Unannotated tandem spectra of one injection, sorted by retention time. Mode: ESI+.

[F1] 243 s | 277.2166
81.077:100 95.092:60 83.093:40 263.238:37 79.062:31 93.076:29 97.072:28 109.107:23 105.076:22 91.061:17 100.082:17 245.231:16 119.091:16 97.110:15 107.091:14 137.140:13 86.068:13 114.096:13 133.106:11 154.946:11 111.085:11 121.104:11

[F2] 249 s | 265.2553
81.077:100 83.094:54 95.094:49 91.060:34 79.061:29 192.915:27 93.076:27 154.941:22 83.057:20 121.105:15 257.105:15 92.064:14 97.109:13 119.080:13 82.081:12 106.037:11 113.102:11 238.920:10 84.965:10 151.149:10 247.225:10 135.123:9

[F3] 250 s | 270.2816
270.282:100 102.096:11 88.077:10 161.987:10 228.238:10 107.095:8 124.962:7 131.091:7 196.079:7 233.229:7 152.967:6 254.139:6 190.968:6 229.146:5 79.046:4 144.147:4 210.205:4 213.011:4

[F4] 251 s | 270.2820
270.285:100 143.085:19 172.178:14 86.065:12 227.101:12 86.106:12 116.977:11 137.054:11 226.255:11 88.085:10 128.111:10 174.145:9 187.034:9 84.076:9 93.076:9 142.082:9 91.059:9 105.080:9 115.969:8 136.939:8 263.111:7 145.095:5

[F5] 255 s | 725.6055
184.077:100 725.606:85 86.103:34 125.005:24 185.081:12 87.106:9 685.431:6 126.007:4 104.111:3 85.109:3 686.435:3 109.110:3 337.275:3 95.094:3 186.077:3 98.991:2 83.092:2 79.065:2

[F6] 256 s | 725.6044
725.607:100 184.077:53 86.104:20 125.006:16 185.081:13 186.083:5 685.435:4 87.107:4 337.284:3 83.091:2 95.090:2 126.007:2 723.588:2 143.013:2 81.080:2 98.992:2 589.547:1 722.607:1 707.596:1 686.452:1 79.060:1 361.279:1

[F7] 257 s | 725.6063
725.606:100 184.078:79 86.103:25 125.005:22 185.080:16 186.082:8 87.108:5 104.112:4 685.436:4 81.077:4 95.097:4 723.590:3 339.222:2 337.278:2 79.062:2 113.007:2 93.074:2 127.014:2 146.986:2 98.992:2

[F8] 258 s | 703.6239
184.078:100 86.103:25 81.077:18 125.004:18 95.092:17 107.092:11 109.107:11 93.077:9 135.121:8 121.105:8 123.123:7 119.091:7 149.138:6 185.080:6 161.137:5 147.120:5 159.122:5 105.076:4 91.060:4 131.090:3 133.106:3 423.345:3

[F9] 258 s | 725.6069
184.077:100 725.607:94 86.103:34 125.006:23 185.081:21 186.083:14 723.588:11 87.106:6 686.437:6 81.077:5 685.431:3 339.290:3 337.274:3 83.093:3 109.107:2 104.110:2 87.091:2

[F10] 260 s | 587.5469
304.263:100 299.147:19 305.265:17 306.286:14 98.990:12 97.073:8 302.249:8 307.286:7 125.006:6 154.944:6 185.082:6 339.218:6 86.104:6 497.199:6 457.850:6 199.165:5 121.114:5 100.116:5 173.142:5 282.272:5 308.778:5 284.176:5

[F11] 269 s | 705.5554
184.077:100 86.103:28 125.005:23 185.081:6 104.113:3

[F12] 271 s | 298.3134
298.311:100 256.271:40 125.016:15 79.062:13 100.087:11 190.938:11 228.984:10 240.892:9 83.090:9 196.933:9 241.094:8 295.954:7 284.302:7 296.291:7 105.073:7 211.948:7 127.168:6

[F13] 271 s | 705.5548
184.077:100 86.104:21 125.005:20 185.080:6 104.112:2

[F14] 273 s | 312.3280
88.083:100 86.068:88 83.094:80 159.998:71 133.091:54 98.104:48 93.076:46 194.199:46 174.931:45 135.128:40 175.996:40 228.949:38 255.131:37 101.088:35 248.954:35 310.317:35 247.953:28 125.055:25 210.091:20

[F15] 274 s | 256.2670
256.267:100 84.085:12 88.088:8 253.967:8 131.125:7 158.161:7 203.146:7 86.069:7 95.092:6 172.173:6 142.163:6 93.086:6 111.051:6 86.103:6 97.108:6 112.116:6 241.163:5 116.110:5 145.053:5 83.093:5 112.959:5 134.986:5

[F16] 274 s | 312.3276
312.328:100 93.075:17 92.056:10 109.103:10 139.106:8 215.132:8 240.005:8 258.119:8 310.322:8 240.282:8 249.937:8 250.093:7 209.013:7 294.291:7 230.954:6 79.060:6 103.956:5 269.878:5 183.086:3 252.176:3

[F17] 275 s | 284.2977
284.298:100 84.090:13 83.093:10 79.062:8 93.077:8 97.108:7 81.077:5 86.066:5 116.115:5 88.079:5 100.084:4 95.094:3 111.087:3 266.285:3 122.112:3 112.117:3 172.185:3 100.115:2 98.107:2 125.102:2 139.118:2 256.098:2

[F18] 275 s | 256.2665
256.266:100 88.082:24 89.088:12 141.057:9 79.065:8 166.989:6 99.087:6 115.091:6 241.889:6 125.054:6 130.127:6 153.131:6 102.976:5 206.918:5 238.227:5 135.110:5 144.142:5 240.267:4 187.074:4 234.937:4 92.952:3 119.085:3

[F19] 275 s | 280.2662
81.077:100 83.093:96 105.077:54 79.063:53 121.110:46 125.104:46 135.121:43 93.076:40 95.094:36 107.093:34 86.066:33 100.084:32 86.103:27 245.237:24 265.255:23 109.106:22 280.263:21 147.127:21 247.238:21 137.128:20 183.162:19 140.146:18

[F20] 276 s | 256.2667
256.265:100 88.084:12 83.095:6 125.120:6 99.084:6 97.107:6 80.066:5 84.094:5 85.063:5 133.106:5 102.100:4 116.110:4 158.142:4 172.177:3

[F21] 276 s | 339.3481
83.094:100 93.075:83 81.075:67 95.092:65 86.066:51 321.311:49 135.123:47 97.108:45 97.069:40 121.108:29 84.096:27 79.062:26 141.991:25 86.102:24 303.301:23 83.054:20 226.225:18 107.092:17 212.206:16 219.207:15 100.114:15 125.136:14

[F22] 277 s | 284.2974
284.298:100 84.088:16 83.092:14 79.060:10 86.067:9 282.285:9 97.106:7 93.078:7 81.076:6 266.292:5 247.244:5 100.083:5 95.093:4 248.248:4 91.065:3 266.264:3 82.075:3 97.073:3 156.147:2 100.115:2 198.191:2 98.076:2

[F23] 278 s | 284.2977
284.297:100 95.092:20 83.091:13 91.061:12 97.073:11 97.107:10 84.089:9 81.077:9 121.105:8 282.284:7 79.060:6 110.101:6 86.065:5 266.285:5 135.123:5 88.083:4 93.077:4 105.052:4 86.113:3 114.098:3 142.130:3 82.080:3

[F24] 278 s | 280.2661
83.093:100 81.076:56 95.090:42 105.074:36 97.111:35 93.077:34 79.061:33 97.072:33 121.111:24 84.086:19 109.100:18 85.111:15 265.253:15 221.238:15 247.243:15 82.075:14 149.139:13 88.079:13 115.096:13 118.927:12 86.066:12 111.123:12

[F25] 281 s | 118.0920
118.093:100 115.970:22 100.118:14 97.017:12 88.010:11 75.942:8 94.953:7

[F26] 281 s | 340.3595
340.359:100 88.082:20 100.081:16 338.345:13 83.091:13 114.095:10 184.079:6 223.223:6 85.110:6 116.114:6 97.066:6 167.190:5 279.896:5 153.136:5 105.052:4 93.073:4 121.106:4 133.971:4 321.316:4 136.125:4 95.089:4 110.102:4

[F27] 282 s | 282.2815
282.285:100 97.109:46 121.107:45 83.092:45 93.078:45 240.273:41 95.095:39 79.061:38 81.076:35 135.124:29 167.144:25 265.251:25 88.081:22 80.066:21 111.087:20 100.081:19 91.061:18 177.167:18 266.287:18 106.058:16 247.241:15 137.136:13

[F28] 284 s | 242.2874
242.285:100 129.050:29 113.018:15 112.056:11 175.925:10 111.042:9 174.097:9 97.002:9 171.190:9 145.047:7 133.029:7 160.095:5 131.034:5 115.020:5 147.015:4

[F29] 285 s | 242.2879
242.285:100 85.110:22 77.010:16 78.014:14 93.040:12 167.065:10 94.878:10 129.056:9 223.169:9 126.098:8 77.045:7 147.043:5

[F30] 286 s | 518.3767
249.070:100 361.195:75 305.133:58 184.076:25 173.042:23 98.991:22 417.257:21 86.104:20 473.313:19 418.261:16 81.077:16 88.045:14 362.201:14 306.132:12 250.069:11 270.323:10 85.108:9 337.280:9 125.004:7 104.113:7 147.123:7 474.332:7

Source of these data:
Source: Mus musculus
Instrument: impact
Study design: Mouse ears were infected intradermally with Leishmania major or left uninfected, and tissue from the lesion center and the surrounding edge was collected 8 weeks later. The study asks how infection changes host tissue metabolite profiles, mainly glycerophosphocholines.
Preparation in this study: Tissue homogenized in 50% methanol (aqueous) then 3:1 dichloromethane:methanol (organic); UHPLC C8 column, water/acetonitrile with 0.1% formic acid; Bruker Maxis Impact HD QTOF, positive mode, data-dependent MS/MS.
Extract: aqueous (50% methanol)
Treatment: Leishmania major infection
Time: 8 weeks post-infection
Material: ear tissue, lesion-adjacent edge or matched edge
Title: Leishmania major ear infection Apr 2017
